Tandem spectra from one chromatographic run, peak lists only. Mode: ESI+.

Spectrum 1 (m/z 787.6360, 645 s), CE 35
225.0906   100,
787.6328   99,
501.3751   55,
95.0851   52,
187.0750   48,
622.9105   48,
121.1007   46,
251.1058   46,
359.7960   44,
705.7562   39,
109.1008   36,
196.8656   35,
107.0852   35,
149.1321   33

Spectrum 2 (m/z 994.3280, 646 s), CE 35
239.0946   100,
225.0423   93,
299.0614   77,
369.1215   76,
295.1029   75,
221.0836   64,
167.0546   37,
133.0859   25,
281.0510   24,
289.8385   23,
151.9156   19,
154.1873   18,
123.0671   18,
135.8224   16,
107.0151   14,
120.0695   14,
104.9324   13

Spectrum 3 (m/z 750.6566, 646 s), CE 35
750.6537   100,
715.6043   14,
709.3806   14,
479.4090   13,
698.1609   9,
550.2631   9,
165.0907   7,
158.0310   7,
135.1171   6,
95.0850   6,
89.0594   5,
129.1709   5

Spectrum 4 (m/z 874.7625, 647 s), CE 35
165.0906   100,
429.3721   13,
874.7612   10

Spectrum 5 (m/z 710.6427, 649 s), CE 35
383.3340   100,
665.4655   74,
692.6965   39,
609.3984   38,
497.2757   36,
496.2736   35,
553.3402   25,
133.0862   19,
165.0917   16,
89.0601   16,
384.1461   15,
710.6496   15,
552.3378   15,
692.6349   14,
327.0797   13,
167.8158   12,
228.0654   11,
527.4029   11,
393.2766   11,
328.3225   11,
151.8426   10

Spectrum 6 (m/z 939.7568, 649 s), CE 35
165.0906   100,
598.9662   68,
528.8981   68,
858.7373   64,
245.2390   57,
236.9146   56,
248.8575   55,
136.8907   52,
153.9239   42

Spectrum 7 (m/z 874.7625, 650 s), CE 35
165.0907   100,
429.3719   13,
874.7604   8

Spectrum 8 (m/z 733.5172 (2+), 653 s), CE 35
173.4648   100,
173.4553   61,
133.0855   60,
369.3512   51,
177.1115   23,
221.1381   20,
1249.5950   18,
637.8011   17,
237.3116   15,
301.3429   14,
190.8652   14,
266.3153   14,
272.1303   14,
343.1696   13,
169.0096   13,
207.5571   12,
134.0889   12,
136.2357   12,
214.6098   12,
207.2007   12,
135.8627   12,
169.0898   11

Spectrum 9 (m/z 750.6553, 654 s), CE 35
709.3795   100,
738.3234   73,
517.2957   67,
631.1721   65,
333.9074   54,
346.0726   52,
338.8503   48,
109.1008   43,
95.0851   38,
102.8972   29

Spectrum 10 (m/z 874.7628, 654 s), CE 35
165.0907   100,
429.3728   13,
874.7634   9

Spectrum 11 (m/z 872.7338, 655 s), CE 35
872.7391   100,
444.3668   37,
443.3632   35,
165.0906   21,
313.0791   14,
321.3068   13,
285.2906   12,
425.8114   12,
238.0349   12,
111.9943   12,
121.1006   11,
192.0676   11,
148.1365   11,
123.1072   10

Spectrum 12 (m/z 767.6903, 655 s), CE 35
749.7201   100,
445.9404   36,
445.9001   31,
134.9250   29,
165.0909   28,
169.8297   27,
152.8573   27,
172.9519   26,
182.8058   25,
168.1914   25,
121.1524   23,
141.9425   23,
107.8889   18,
90.1042   15

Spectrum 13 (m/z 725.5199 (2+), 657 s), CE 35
173.4598   100,
165.0906   51,
133.0855   35,
177.1113   20,
199.1250   12,
467.4104   10,
134.0889   10,
650.9153   9,
915.2161   9,
399.8892   7,
187.4032   7,
178.1148   6,
260.8982   6,
226.1417   6,
150.3361   6,
169.3485   6,
141.6162   6,
143.2811   5,
134.3097   5

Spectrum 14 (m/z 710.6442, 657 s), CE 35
692.6952   100,
369.3545   53,
665.4634   43,
710.6429   35,
609.3997   26,
165.0919   23,
497.2759   22,
89.0599   21,
674.6819   16,
496.2724   15,
133.0865   14,
553.3384   11,
444.3198   10,
292.3000   10,
271.8107   9,
283.1748   9,
440.2078   9,
419.0034   9,
608.3950   8,
696.4172   8,
242.0439   8,
327.0771   8

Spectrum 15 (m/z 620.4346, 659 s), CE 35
620.4401   100,
133.0855   44,
603.4079   43,
89.0593   40,
277.2168   26,
321.2416   18,
463.0233   14,
184.2217   13,
514.1382   13,
410.6984   12,
421.4076   12

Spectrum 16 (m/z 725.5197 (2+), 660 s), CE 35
173.4579   100,
133.0854   49,
165.0906   37,
708.6714   25,
177.1118   23,
173.4673   22,
443.3156   14,
758.8219   10,
283.1752   10,
481.4254   10,
467.4114   10,
453.3954   9,
134.0891   9,
718.0126   9,
217.2575   9,
355.6069   8,
482.4001   8,
604.8179   8,
199.1248   8,
337.1543   8,
161.6050   7,
157.9564   7

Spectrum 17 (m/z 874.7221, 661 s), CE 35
165.0907   100,
429.3729   21,
427.3577   10,
550.4351   9,
430.3773   8,
549.4308   8,
428.3606   8,
177.0909   4

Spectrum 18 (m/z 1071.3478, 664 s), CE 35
299.0602   100,
239.0940   96,
830.3394   91,
717.2301   90,
729.1139   84,
524.2671   82,
225.0425   68,
145.0191   64,
176.1517   63,
125.9790   57,
114.9062   53

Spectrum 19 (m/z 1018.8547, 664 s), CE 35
534.5236   100,
632.5001   26,
552.5341   24,
650.5121   11,
284.2937   10,
266.2834   7,
268.2621   6,
516.5151   5

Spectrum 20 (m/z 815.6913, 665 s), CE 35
285.1115   100,
815.6904   83,
549.3934   24,
536.3853   20,
283.0957   16,
270.0882   8,
271.0956   7,
165.0907   7,
137.0592   7,
429.3361   6,
386.3254   5,
133.0854   5,
177.0907   5,
325.1418   4,
413.3404   4

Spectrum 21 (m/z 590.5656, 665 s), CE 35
590.5648   100,
245.7985   1,
572.2235   1,
147.1079   1,
553.4231   1,
121.1441   1,
126.9386   1

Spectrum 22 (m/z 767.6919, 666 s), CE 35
570.6405   100,
332.9372   96,
595.1536   94,
293.8609   92,
402.8109   91,
641.8222   89,
338.7226   89,
215.0035   83,
465.7527   81,
194.1916   74,
148.1682   65,
95.0852   61,
120.8481   58,
89.9353   46

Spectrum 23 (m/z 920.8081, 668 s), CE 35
429.3721   100,
165.0905   35,
603.5334   8,
133.0853   6,
601.5181   5,
605.5482   5,
163.1112   4

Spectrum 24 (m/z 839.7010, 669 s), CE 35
411.3368   100,
160.0754   12,
165.0907   9

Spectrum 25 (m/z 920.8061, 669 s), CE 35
429.3722   100,
430.3755   99,
165.0906   52,
166.0938   10,
639.4946   7,
604.5364   6,
177.0907   6,
602.5229   6,
601.5199   5,
163.1115   5,
191.1065   5,
177.1114   4,
149.0958   4,
630.4415   4

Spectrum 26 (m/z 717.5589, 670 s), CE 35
187.0762   100,
225.0921   99,
95.0859   80,
717.5649   70,
109.1016   64,
89.0600   56,
107.0859   51,
121.1017   46,
93.0702   46,
133.0868   43,
149.1331   39,
135.1170   34,
227.1079   34,
123.1169   31,
163.1488   27,
504.3152   26,
251.1074   25,
187.1493   23,
161.1330   20,
137.1327   18,
254.2156   18,
175.1481   17

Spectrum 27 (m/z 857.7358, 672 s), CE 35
429.3720   100,
165.0906   39,
163.1114   5,
133.0856   5,
205.1219   5,
191.1062   4

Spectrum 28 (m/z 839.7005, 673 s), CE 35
411.3369   100,
160.0754   12,
165.0908   8

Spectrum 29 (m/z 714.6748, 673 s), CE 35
714.6782   100,
299.2589   51,
283.2642   45,
587.5383   30,
633.4712   27,
275.7290   26,
89.0600   26,
133.0862   26,
259.7372   25,
108.8620   24

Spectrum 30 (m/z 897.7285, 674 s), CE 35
469.3648   100,
897.7328   93,
165.0907   12,
451.3539   11

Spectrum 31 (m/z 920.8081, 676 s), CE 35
429.3722   100,
165.0905   25,
601.5175   11,
605.5491   7,
603.5334   5,
163.1111   5

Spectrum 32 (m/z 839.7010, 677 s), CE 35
411.3366   100,
160.0751   11,
165.0903   10,
265.2519   8,
839.6943   5,
283.2625   5

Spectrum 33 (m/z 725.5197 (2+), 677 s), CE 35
173.4580   100,
133.0855   53,
177.1117   26,
173.4676   21,
443.3172   16,
134.0891   11,
727.0221   11,
1320.5964   10,
1147.9874   10,
221.1379   9,
718.0106   9,
214.8412   9,
1138.6866   9,
1079.4839   8,
183.0383   8,
203.4230   8,
208.2628   7,
208.2308   7,
148.9777   7,
169.5485   7,
131.0697   6

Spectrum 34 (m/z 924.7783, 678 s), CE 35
924.7669   100,
495.4020   50,
165.0907   44,
133.0855   44,
386.3715   36,
444.2443   35,
302.1263   34,
453.1418   30,
698.1687   30,
761.9319   29,
95.0853   26,
222.1924   24,
115.9789   18,
101.9823   17,
95.0392   13

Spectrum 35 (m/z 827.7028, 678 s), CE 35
399.3366   100,
165.0906   19,
583.5466   11,
160.0757   11,
366.3920   10,
329.3565   10,
772.0369   9,
334.9915   9,
346.8743   9,
181.9812   8,
157.1378   8,
249.1765   8,
149.9208   8,
143.0438   7,
114.9849   6

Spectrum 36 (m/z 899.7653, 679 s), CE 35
899.7651   100,
842.9464   26,
888.8737   22,
779.9138   22,
436.0675   22,
654.9000   22,
478.4794   21,
132.0298   20,
709.2095   20,
109.1007   16,
377.1591   16,
95.0853   15,
144.9428   15,
165.0911   15

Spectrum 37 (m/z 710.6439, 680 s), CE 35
665.4653   100,
497.2767   48,
89.0600   38,
440.2082   31,
665.5546   31,
496.2698   28,
553.3391   27,
609.3964   26,
552.3379   20,
608.3971   19,
298.2022   15,
481.7944   15,
152.9533   15,
87.0442   14,
655.9484   14,
282.3143   13,
181.9553   13,
99.0037   13,
179.1607   13,
182.0806   12

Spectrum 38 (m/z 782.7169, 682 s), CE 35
95.0852   100,
109.1009   89,
121.1007   76,
135.1163   69,
202.9259   61,
601.0939   60,
565.9037   59,
232.1192   57,
123.1163   56,
165.0906   54,
200.9738   42,
128.1056   41,
146.8800   39,
107.0854   39,
102.0586   29

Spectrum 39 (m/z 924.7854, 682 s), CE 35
481.4036   100,
133.0856   86,
561.1216   64,
109.1010   61,
207.8701   53,
121.1642   48,
95.0851   47,
138.0620   44,
95.0563   35,
112.9248   35,
99.0207   30

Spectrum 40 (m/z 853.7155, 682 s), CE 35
425.3523   100,
160.0751   12,
165.0904   8

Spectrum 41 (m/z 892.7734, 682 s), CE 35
829.7054   100,
299.1273   65,
563.4088   15,
550.4009   15,
285.1116   9,
284.1037   8,
297.1115   7,
165.0905   6,
151.0749   5

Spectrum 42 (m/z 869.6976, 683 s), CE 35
869.6965   100,
841.7018   3,
165.0903   2,
337.0677   1,
807.1639   1,
259.7151   1,
719.3867   1,
731.8735   1,
143.9344   1,
111.8839   1,
128.9268   1,
108.1038   1,
104.9386   1

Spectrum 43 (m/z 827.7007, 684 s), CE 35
399.3364   100,
160.0753   11,
165.0906   8

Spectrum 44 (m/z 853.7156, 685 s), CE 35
425.3523   100,
160.0753   10,
165.0907   8

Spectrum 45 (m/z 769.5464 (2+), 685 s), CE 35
133.0854   100,
173.4574   77,
177.1118   43,
751.7358   35,
221.1376   30,
173.4668   26,
769.5408   21,
341.3412   17,
265.1633   15,
385.3668   12,
1092.6748   10,
761.5380   9,
1344.9514   9,
199.1249   9,
907.6523   9,
338.3422   9,
986.7043   9,
1286.8784   9,
798.3123   9,
1289.3021   9,
1146.5640   8,
134.0887   8

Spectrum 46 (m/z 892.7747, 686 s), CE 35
830.7085   100,
299.1273   41,
300.1308   16,
564.4119   11,
578.5211   11,
551.4045   10,
620.5317   9,
550.4003   7,
285.1107   7,
563.4086   7,
165.0906   7,
577.5175   6,
284.1038   5,
297.1112   5,
602.5217   5,
151.0749   4,
594.5165   4,
829.7051   4

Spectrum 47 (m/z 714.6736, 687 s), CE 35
696.6150   100,
430.3167   55,
299.2590   30,
283.2637   21,
139.9337   14,
147.8137   14,
339.8699   13,
671.9810   12,
120.1636   12,
161.8963   12

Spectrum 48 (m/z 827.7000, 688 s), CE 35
399.3366   100,
160.0751   12,
165.0905   10,
827.7009   7

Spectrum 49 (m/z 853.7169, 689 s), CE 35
425.3522   100,
160.0750   10,
165.0904   8

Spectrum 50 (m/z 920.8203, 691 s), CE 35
429.3723   100,
165.0905   37,
920.8221   10,
605.5410   8,
603.5317   8,
604.5364   8,
620.5301   7,
903.6579   7,
133.0853   6,
621.5379   6,
601.5165   5,
95.0851   5,
602.5217   5,
599.5010   4

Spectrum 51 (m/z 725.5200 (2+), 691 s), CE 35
133.0856   100,
173.4648   76,
147.3586   58,
173.4553   48,
177.1117   45,
718.0098   28,
147.3485   24,
221.1380   22,
147.3393   21,
147.3687   21,
495.1985   21,
364.7011   20,
619.6469   19,
1134.3368   19,
887.1716   18,
556.3141   18,
317.5999   17,
664.5065   17,
142.9847   15,
288.1843   15,
194.0417   15,
164.3439   15

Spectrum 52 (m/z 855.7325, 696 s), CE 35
427.3678   100,
855.7324   21,
165.0905   15,
160.0753   9

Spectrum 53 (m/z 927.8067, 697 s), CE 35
619.5372   100,
360.6562   97,
583.3143   97,
246.1348   93,
249.1187   91,
191.7803   90,
453.9647   88,
157.9980   69,
149.1723   68,
95.9399   49

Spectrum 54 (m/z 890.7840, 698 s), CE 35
165.0906   100,
430.3766   27,
429.3710   22,
569.1252   17,
166.0935   17,
277.7177   15,
162.0611   12

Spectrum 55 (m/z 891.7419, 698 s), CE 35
165.0907   100,
179.0699   38,
429.3726   7,
427.3566   7,
205.1221   5

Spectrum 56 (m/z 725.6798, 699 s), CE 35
89.0600   100,
133.0865   53,
177.1132   29,
87.0444   16,
221.1387   14,
680.5764   10,
117.0914   8,
87.0417   7,
199.1262   6,
429.3709   6,
284.7101   6,
271.8942   6,
97.0255   6

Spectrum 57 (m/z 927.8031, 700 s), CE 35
802.1622   100,
315.7149   97,
560.9976   92,
221.9647   91,
269.7556   88,
900.4719   82,
362.7862   81,
791.8450   81,
550.5486   80,
603.1974   80,
371.7947   77,
364.0246   77,
440.6799   77,
414.6767   73,
125.8546   66,
134.0570   64,
178.2131   64,
141.9353   61,
114.8805   48,
108.1288   47

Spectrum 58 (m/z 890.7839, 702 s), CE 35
165.0907   100,
731.2036   38,
192.9005   36,
667.1924   36,
781.6923   35,
517.5483   35,
434.7235   35,
497.3925   33,
242.7431   30,
313.9935   30,
168.8389   30,
142.1356   26,
162.8536   24,
119.1133   22,
94.0638   18

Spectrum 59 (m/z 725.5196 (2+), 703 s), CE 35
173.4604   100,
133.0855   37,
177.1116   16,
727.0220   9,
342.3440   9,
221.1383   9,
727.5594   8,
430.3769   8,
630.3629   8,
341.3416   8,
1214.8770   8,
861.5609   8,
283.6895   7,
1314.2089   7,
240.2365   7,
675.7204   7,
645.7501   6,
134.0888   6,
334.1935   6,
273.8923   6,
248.2204   6,
265.3960   6

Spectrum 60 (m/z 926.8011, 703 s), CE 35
822.0748   100,
223.9052   91,
156.8867   83,
125.0115   73

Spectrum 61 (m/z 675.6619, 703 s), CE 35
675.6605   100,
236.7446   4,
89.0597   4,
349.2840   4,
333.4109   4,
133.0852   4,
160.1192   4,
572.4710   4,
181.1190   4,
138.9610   3

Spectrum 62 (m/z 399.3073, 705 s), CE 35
399.3075   100,
296.2950   12,
168.8410   11,
95.0856   11,
394.3521   11,
97.9640   11,
101.0592   10,
356.9604   10,
114.9656   10,
129.0546   10,
87.9587   10,
257.8662   9,
269.1164   9,
128.8515   9,
160.9187   9

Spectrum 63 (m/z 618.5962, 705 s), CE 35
618.5967   100,
448.0036   2,
349.0977   1,
110.9708   1,
186.0753   1,
145.0821   1,
388.4558   1,
91.9269   1

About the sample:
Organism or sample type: Homo sapiens
Instrument: Obitrap ID-X Tribrid
Study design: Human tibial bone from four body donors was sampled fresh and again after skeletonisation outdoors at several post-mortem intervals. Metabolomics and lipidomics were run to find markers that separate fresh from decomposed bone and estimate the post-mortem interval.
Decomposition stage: Skeletonised
Method: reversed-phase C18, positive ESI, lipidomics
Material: tibial bone
Clinical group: deceased body donor
Time: 219 days post-mortem
Dataset: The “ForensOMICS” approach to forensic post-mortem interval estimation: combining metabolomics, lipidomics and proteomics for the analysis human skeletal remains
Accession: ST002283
